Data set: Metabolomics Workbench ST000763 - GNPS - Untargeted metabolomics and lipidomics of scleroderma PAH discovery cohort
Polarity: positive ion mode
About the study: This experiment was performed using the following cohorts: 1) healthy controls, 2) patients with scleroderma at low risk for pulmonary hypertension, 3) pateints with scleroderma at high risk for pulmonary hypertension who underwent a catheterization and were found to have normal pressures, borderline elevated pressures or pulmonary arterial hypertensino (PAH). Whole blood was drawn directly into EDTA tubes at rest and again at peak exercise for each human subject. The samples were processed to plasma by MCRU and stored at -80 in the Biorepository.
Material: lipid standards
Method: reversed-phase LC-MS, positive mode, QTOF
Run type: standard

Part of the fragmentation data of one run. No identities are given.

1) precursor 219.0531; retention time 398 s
98.9758 100
159.0340 68
158.9984 18

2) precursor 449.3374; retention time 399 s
449.3406 100
59.0625 37
350.3398 7
389.0367 2

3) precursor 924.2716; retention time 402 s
924.2708 100
371.1014 25
355.0695 23
429.0876 19
445.1198 15
889.2327 9
341.0172 8
281.0511 6
266.9992 4
503.1120 4
519.1431 3
223.0641 3
297.0840 3
889.2580 3
415.0475 2
207.0311 1
667.1705 1
147.0683 1

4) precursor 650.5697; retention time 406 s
650.5677 100
563.4090 60
88.1113 21
314.9353 5

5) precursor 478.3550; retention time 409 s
88.1137 100
88.0769 16

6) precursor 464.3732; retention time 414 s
464.3695 100
74.0972 59
431.0862 26
447.3334 21
381.1923 15
429.1075 10
341.0160 9
282.0017 8
73.0503 6
447.1110 5
447.1289 5

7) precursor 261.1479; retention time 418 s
98.9748 100
99.9790 43
159.0303 34
140.0016 30
201.0198 27
158.9959 27
159.9983 22
160.0367 15
141.0007 14
159.9704 12
71.9540 11
158.9358 10
219.0873 9
206.9289 8
200.9738 5
141.0150 5

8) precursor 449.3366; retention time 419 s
449.3399 100
59.0623 36
300.9659 2
285.0272 2

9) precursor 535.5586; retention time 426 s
265.2734 100
264.2698 91
517.5196 17
282.2806 14
283.2832 13
253.2740 9
252.2690 8
505.5160 5

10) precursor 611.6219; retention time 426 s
59.0642 100
534.5282 66
535.5275 30
264.2680 28
552.5385 18
60.0673 9
282.2795 5
517.5175 4

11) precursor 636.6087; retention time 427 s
535.5336 100
537.5306 54
517.5157 39
299.3186 33
636.6166 22
281.3029 13
534.5085 4

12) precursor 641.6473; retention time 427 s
536.5441 100
554.5455 65
641.6437 33
88.1135 28
535.5300 28
534.5154 21
265.2632 21
264.2752 18
553.5438 16
552.5458 14
266.2737 13
518.5248 6
283.2792 4
